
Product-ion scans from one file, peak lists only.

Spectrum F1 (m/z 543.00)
m/z,intensidade %
73.0000,100
74.0000,9
75.0000,8
103.0000,5
129.0000,4
147.0000,10
169.0000,4
217.0000,5
345.0000,4
361.0000,4
373.0000,8

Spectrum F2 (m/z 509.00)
m/z,intensidade %
73.0000,100
74.0000,8
75.0000,4
100.0000,5
147.0000,10
441.0000,8
442.0000,4
456.0000,6

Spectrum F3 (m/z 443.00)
m/z,intensidade %
73.0000,100
74.0000,8
75.0000,12
117.0000,9
129.0000,4
133.0000,9
147.0000,10
290.0000,6

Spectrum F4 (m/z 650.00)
m/z,intensidade %
70.0000,47
71.0000,18
74.0000,23
75.0000,21
78.0000,21
81.0000,34
82.0000,34
83.0000,48
84.0000,45
87.0000,38
95.0000,24
96.0000,52
97.0000,41
98.0000,100
109.0000,16
110.0000,23
111.0000,13
123.0000,12
124.0000,12
128.0000,13
227.0000,44
258.0000,12
260.0000,25
299.0000,14
305.0000,14
330.0000,18
357.0000,36
358.0000,15

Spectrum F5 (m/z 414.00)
m/z,intensidade %
71.0000,4
73.0000,100
74.0000,7
75.0000,7
89.0000,7
103.0000,19
117.0000,9
129.0000,8
133.0000,6
147.0000,23
157.0000,7
204.0000,6
205.0000,13
217.0000,8
319.0000,14
320.0000,5

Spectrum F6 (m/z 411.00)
m/z,intensidade %
73.0000,100
74.0000,8
75.0000,6
89.0000,5
103.0000,23
117.0000,8
129.0000,7
133.0000,9
147.0000,21
157.0000,6
205.0000,11
217.0000,7
319.0000,12

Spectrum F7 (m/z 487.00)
m/z,intensidade %
73.0000,100
74.0000,7
75.0000,12
103.0000,6
147.0000,7
191.0000,9
204.0000,4
219.0000,40
220.0000,7
396.0000,9

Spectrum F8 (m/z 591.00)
m/z,intensidade %
71.0000,7
72.0000,5
73.0000,100
74.0000,8
75.0000,65
76.0000,5
77.0000,4
83.0000,5
116.0000,5
117.0000,66
118.0000,7
129.0000,30
130.0000,4
131.0000,11
132.0000,27
133.0000,5
145.0000,12
204.0000,10
327.0000,8

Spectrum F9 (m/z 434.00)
m/z,intensidade %
70.0000,5
71.0000,14
73.0000,63
74.0000,6
75.0000,100
76.0000,8
77.0000,8
81.0000,5
83.0000,21
85.0000,26
89.0000,17
91.0000,9
95.0000,4
97.0000,19
98.0000,9
99.0000,6
101.0000,9
103.0000,27
111.0000,9
115.0000,4
327.0000,20
328.0000,9

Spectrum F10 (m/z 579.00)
m/z,intensidade %
73.0000,100
74.0000,10
75.0000,12
100.0000,5
147.0000,4
174.0000,5
202.0000,9
217.0000,19
301.0000,5
316.0000,12
317.0000,4
369.0000,5

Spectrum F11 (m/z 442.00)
m/z,intensidade %
73.0000,100
74.0000,9
75.0000,12
103.0000,8
117.0000,7
129.0000,8
133.0000,5
147.0000,17
191.0000,4
204.0000,34
205.0000,7
217.0000,8
263.0000,4

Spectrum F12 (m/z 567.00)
m/z,intensidade %
71.0000,8
73.0000,100
74.0000,9
75.0000,45
85.0000,5
101.0000,6
103.0000,15
129.0000,5
133.0000,5
147.0000,12

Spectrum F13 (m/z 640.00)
m/z,intensidade %
70.0000,5
71.0000,9
73.0000,100
74.0000,8
75.0000,90
76.0000,5
77.0000,4
85.0000,7
89.0000,4
103.0000,14
117.0000,11
129.0000,7
130.0000,10
131.0000,4
133.0000,4
144.0000,6
147.0000,12
160.0000,17
217.0000,4
262.0000,16
263.0000,5
328.0000,12
329.0000,5

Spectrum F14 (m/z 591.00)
m/z,intensidade %
70.0000,29
71.0000,94
73.0000,100
74.0000,8
75.0000,25
82.0000,7
83.0000,14
84.0000,12
85.0000,57
97.0000,9
98.0000,6
99.0000,20
100.0000,7
101.0000,7
103.0000,8
113.0000,11
117.0000,10
127.0000,8
130.0000,34
144.0000,18
146.0000,7
147.0000,9
160.0000,48
161.0000,6
262.0000,48
263.0000,11
328.0000,53
329.0000,20

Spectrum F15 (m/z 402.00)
m/z,intensidade %
70.0000,9
71.0000,43
73.0000,87
74.0000,9
75.0000,100
76.0000,7
77.0000,16
79.0000,33
80.0000,17
81.0000,41
82.0000,18
83.0000,13
85.0000,28
91.0000,11
93.0000,13
94.0000,10
95.0000,22
96.0000,13
97.0000,11
99.0000,10
107.0000,8
109.0000,9
110.0000,7
117.0000,16
121.0000,9
129.0000,23
135.0000,8
150.0000,7

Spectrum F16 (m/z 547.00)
m/z,intensidade %
73.0000,100
74.0000,6
133.0000,7
147.0000,24
191.0000,5
211.0000,10
218.0000,5
227.0000,12
243.0000,5
299.0000,9
315.0000,5
342.0000,6

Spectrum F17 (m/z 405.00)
m/z,intensidade %
70.0000,8
71.0000,8
73.0000,95
74.0000,10
75.0000,100
76.0000,7
81.0000,7
82.0000,5
83.0000,15
84.0000,21
85.0000,7
95.0000,7
96.0000,19
97.0000,13
98.0000,17
110.0000,6
111.0000,5
116.0000,7
117.0000,75
118.0000,7
129.0000,53
130.0000,6
131.0000,9
132.0000,11
133.0000,5
145.0000,20
199.0000,6
339.0000,10

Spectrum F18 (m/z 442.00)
m/z,intensidade %
70.0000,4
71.0000,19
73.0000,100
74.0000,7
75.0000,51
77.0000,10
79.0000,20
80.0000,8
81.0000,10
84.0000,4
85.0000,12
86.0000,13
91.0000,9
93.0000,7
94.0000,4
95.0000,6
96.0000,5
99.0000,5
100.0000,7
103.0000,12
117.0000,8
129.0000,6
147.0000,5
174.0000,62
175.0000,11
176.0000,5

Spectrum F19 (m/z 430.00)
m/z,intensidade %
71.0000,6
73.0000,59
74.0000,5
75.0000,74
76.0000,6
77.0000,32
78.0000,17
79.0000,100
80.0000,34
81.0000,20
85.0000,5
91.0000,39
92.0000,7
93.0000,42
94.0000,20
95.0000,30
105.0000,15
107.0000,18
108.0000,24
109.0000,5
119.0000,6
121.0000,12
122.0000,8
131.0000,5
135.0000,9
136.0000,6
147.0000,5
149.0000,8

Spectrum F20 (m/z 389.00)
m/z,intensidade %
70.0000,4
71.0000,16
73.0000,100
74.0000,8
75.0000,29
85.0000,10
129.0000,4
147.0000,4
202.0000,63
203.0000,13
204.0000,4
291.0000,4

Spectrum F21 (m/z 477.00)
m/z,intensidade %
70.0000,7
71.0000,13
73.0000,90
74.0000,7
75.0000,100
76.0000,8
77.0000,8
79.0000,10
80.0000,5
81.0000,18
82.0000,11
83.0000,11
84.0000,12
85.0000,10
88.0000,4
95.0000,7
96.0000,15
97.0000,9
98.0000,10
99.0000,5
110.0000,5
117.0000,43
129.0000,34
131.0000,7
132.0000,7
145.0000,13
147.0000,4
339.0000,7

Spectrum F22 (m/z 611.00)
m/z,intensidade %
70.0000,17
71.0000,73
73.0000,58
74.0000,7
75.0000,100
76.0000,7
77.0000,9
78.0000,5
79.0000,9
81.0000,10
82.0000,8
83.0000,9
84.0000,6
85.0000,42
99.0000,16
113.0000,6
127.0000,7
173.0000,6
175.0000,5
357.0000,6

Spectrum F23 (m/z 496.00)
m/z,intensidade %
73.0000,93
74.0000,8
75.0000,16
89.0000,5
103.0000,6
117.0000,100
118.0000,10
119.0000,4
129.0000,6
131.0000,5
133.0000,8
147.0000,14
160.0000,16
161.0000,6
277.0000,5

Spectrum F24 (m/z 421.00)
m/z,intensidade %
73.0000,100
74.0000,18
75.0000,53
76.0000,6
77.0000,5
87.0000,7
89.0000,11
91.0000,6
103.0000,6
119.0000,6
147.0000,9
175.0000,7
177.0000,9
205.0000,6
218.0000,6
219.0000,6
220.0000,6
249.0000,11
279.0000,11
323.0000,14
324.0000,6
338.0000,41
339.0000,15
340.0000,6
353.0000,20
354.0000,8
368.0000,31
369.0000,11

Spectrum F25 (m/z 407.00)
m/z,intensidade %
71.0000,12
72.0000,4
73.0000,89
74.0000,8
75.0000,96
76.0000,6
77.0000,5
81.0000,6
83.0000,6
85.0000,7
95.0000,5
98.0000,4
116.0000,5
117.0000,100
118.0000,9
129.0000,43
130.0000,5
131.0000,13
132.0000,43
133.0000,9
145.0000,22
201.0000,4
341.0000,13
342.0000,5

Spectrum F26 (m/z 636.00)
m/z,intensidade %
73.0000,100
75.0000,23
84.0000,9
103.0000,10
115.0000,7
147.0000,24
148.0000,4
149.0000,4
174.0000,4
179.0000,24
189.0000,4
204.0000,9
205.0000,6
217.0000,7

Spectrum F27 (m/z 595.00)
m/z,intensidade %
73.0000,100
74.0000,21
75.0000,26
87.0000,8
103.0000,8
104.0000,5
117.0000,8
133.0000,37
146.0000,4
147.0000,12
163.0000,7
178.0000,5
204.0000,5
206.0000,36
207.0000,10
217.0000,4
234.0000,6
295.0000,9
296.0000,15
297.0000,5

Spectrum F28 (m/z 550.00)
m/z,intensidade %
73.0000,100
74.0000,8
75.0000,10
100.0000,12
133.0000,8
147.0000,20
207.0000,10
218.0000,63
219.0000,12
220.0000,5
221.0000,16
281.0000,4
295.0000,6
368.0000,4
369.0000,4

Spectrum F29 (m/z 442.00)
m/z,intensidade %
73.0000,100
74.0000,8
75.0000,7
103.0000,7
117.0000,5
133.0000,9
147.0000,14
217.0000,4
290.0000,9

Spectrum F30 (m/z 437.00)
m/z,intensidade %
73.0000,100
74.0000,8
75.0000,7
103.0000,10
117.0000,4
129.0000,7
133.0000,5
147.0000,27
148.0000,4
204.0000,29
205.0000,9
217.0000,10
245.0000,7

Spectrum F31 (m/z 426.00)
m/z,intensidade %
73.0000,100
74.0000,9
75.0000,14
85.0000,5
89.0000,9
101.0000,6
103.0000,20
111.0000,5
116.0000,4
129.0000,8
131.0000,6
133.0000,8
147.0000,17
159.0000,18
204.0000,19
205.0000,4
247.0000,6
292.0000,4

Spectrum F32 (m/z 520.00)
m/z,intensidade %
73.0000,63
74.0000,7
75.0000,100
76.0000,7
77.0000,20
79.0000,42
80.0000,19
81.0000,41
82.0000,12
83.0000,8
91.0000,15
93.0000,20
94.0000,10
95.0000,25
96.0000,11
97.0000,6
105.0000,5
107.0000,13
108.0000,7
109.0000,10
110.0000,5
117.0000,15
121.0000,9
129.0000,23
131.0000,8
135.0000,8
149.0000,7
150.0000,7

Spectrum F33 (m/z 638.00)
m/z,intensidade %
70.0000,8
73.0000,100
74.0000,8
75.0000,18
101.0000,6
103.0000,6
116.0000,4
117.0000,9
130.0000,12
144.0000,7
147.0000,9
160.0000,30
161.0000,4
174.0000,5
204.0000,5
328.0000,34
329.0000,14

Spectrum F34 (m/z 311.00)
m/z,intensidade %
73.0000,100
74.0000,11
75.0000,18
77.0000,6
86.0000,5
100.0000,9
102.0000,17
103.0000,4
130.0000,4
133.0000,4
147.0000,12
158.0000,72
159.0000,10

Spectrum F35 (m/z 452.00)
m/z,intensidade %
73.0000,100
74.0000,9
75.0000,12
77.0000,5
89.0000,11
101.0000,9
105.0000,7
133.0000,15
135.0000,7
142.0000,9
147.0000,6
158.0000,9
160.0000,12
174.0000,7
211.0000,21
225.0000,4
299.0000,19
300.0000,6
315.0000,5
328.0000,9

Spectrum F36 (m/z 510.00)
m/z,intensidade %
73.0000,100
74.0000,8
75.0000,8
101.0000,4
103.0000,15
129.0000,10
133.0000,6
140.0000,7
147.0000,19
217.0000,13
299.0000,6
315.0000,11

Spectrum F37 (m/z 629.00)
m/z,intensidade %
73.0000,65
74.0000,5
75.0000,10
86.0000,26
100.0000,17
117.0000,7
140.0000,49
143.0000,6
174.0000,100
175.0000,17
176.0000,7
184.0000,4
204.0000,10

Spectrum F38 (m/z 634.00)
m/z,intensidade %
73.0000,100
74.0000,8
75.0000,10
89.0000,4
101.0000,4
129.0000,7
133.0000,5
147.0000,12
160.0000,8
299.0000,8
387.0000,11
388.0000,4

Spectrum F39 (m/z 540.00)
m/z,intensidade %
73.0000,100
74.0000,8
75.0000,9
103.0000,10
117.0000,7
133.0000,5
147.0000,17
245.0000,4

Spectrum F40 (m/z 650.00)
m/z,intensidade %
70.0000,5
71.0000,16
72.0000,6
73.0000,11
74.0000,6
75.0000,93
76.0000,5
77.0000,7
79.0000,9
81.0000,5
83.0000,9
85.0000,10
95.0000,6
98.0000,7
99.0000,5
105.0000,4
116.0000,9
117.0000,100
118.0000,9
119.0000,5
129.0000,39
130.0000,8
131.0000,12
132.0000,40
133.0000,8
145.0000,20
146.0000,5
355.0000,10

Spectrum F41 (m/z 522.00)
m/z,intensidade %
73.0000,100
74.0000,9
75.0000,14
89.0000,10
470.0000,6

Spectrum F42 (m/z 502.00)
m/z,intensidade %
73.0000,100
74.0000,8
75.0000,11
101.0000,5
103.0000,19
129.0000,9
131.0000,5
133.0000,6
143.0000,5
147.0000,23
204.0000,16
217.0000,19
218.0000,4
219.0000,5
292.0000,5

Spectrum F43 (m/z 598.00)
m/z,intensidade %
73.0000,100
74.0000,9
75.0000,13
103.0000,13
117.0000,8
133.0000,4
147.0000,19
217.0000,5

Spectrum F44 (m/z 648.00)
m/z,intensidade %
72.0000,4
73.0000,14
74.0000,5
76.0000,21
77.0000,14
79.0000,8
89.0000,6
91.0000,93
92.0000,11
93.0000,6
104.0000,23
105.0000,16
107.0000,4
121.0000,7
122.0000,10
123.0000,15
132.0000,13
135.0000,7
149.0000,100
150.0000,12
206.0000,15
239.0000,7

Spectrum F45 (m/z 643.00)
m/z,intensidade %
73.0000,100
74.0000,9
75.0000,12
77.0000,4
101.0000,6
103.0000,10
129.0000,13
133.0000,10
147.0000,14
211.0000,19
212.0000,6
243.0000,26
244.0000,5
299.0000,15
300.0000,5

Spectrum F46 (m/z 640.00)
m/z,intensidade %
71.0000,4
73.0000,100
74.0000,8
84.0000,23
85.0000,4
101.0000,8
103.0000,9
116.0000,5
117.0000,9
129.0000,9
133.0000,5
147.0000,24
204.0000,31
205.0000,7
217.0000,7

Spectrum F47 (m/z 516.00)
m/z,intensidade %
73.0000,100
74.0000,8
75.0000,4
89.0000,6
103.0000,21
117.0000,6
133.0000,4
147.0000,25
191.0000,11
205.0000,6
217.0000,16
262.0000,5
331.0000,4

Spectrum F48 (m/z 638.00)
m/z,intensidade %
73.0000,100
74.0000,8
75.0000,4
89.0000,5
103.0000,26
117.0000,7
133.0000,8
147.0000,19
191.0000,8
205.0000,5
217.0000,11

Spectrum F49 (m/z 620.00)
m/z,intensidade %
73.0000,100
74.0000,10
75.0000,7
100.0000,7
103.0000,20
117.0000,8
129.0000,5
133.0000,7
146.0000,15
147.0000,23
148.0000,5
191.0000,5
205.0000,5
217.0000,7
218.0000,23
219.0000,5

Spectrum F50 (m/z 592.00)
m/z,intensidade %
73.0000,100
74.0000,10
75.0000,6
103.0000,9
115.0000,4
129.0000,16
130.0000,4
131.0000,4
140.0000,7
147.0000,16
175.0000,4
191.0000,4
204.0000,50
205.0000,9
206.0000,4
217.0000,16

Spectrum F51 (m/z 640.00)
m/z,intensidade %
70.0000,12
71.0000,24
72.0000,5
73.0000,100
74.0000,8
75.0000,20
83.0000,8
84.0000,6
85.0000,12
99.0000,5
100.0000,6
101.0000,8
103.0000,11
116.0000,5
117.0000,13
130.0000,26
133.0000,5
144.0000,15
146.0000,6
147.0000,9
160.0000,34
161.0000,5
174.0000,6
262.0000,42
263.0000,10
356.0000,38
357.0000,20
358.0000,6
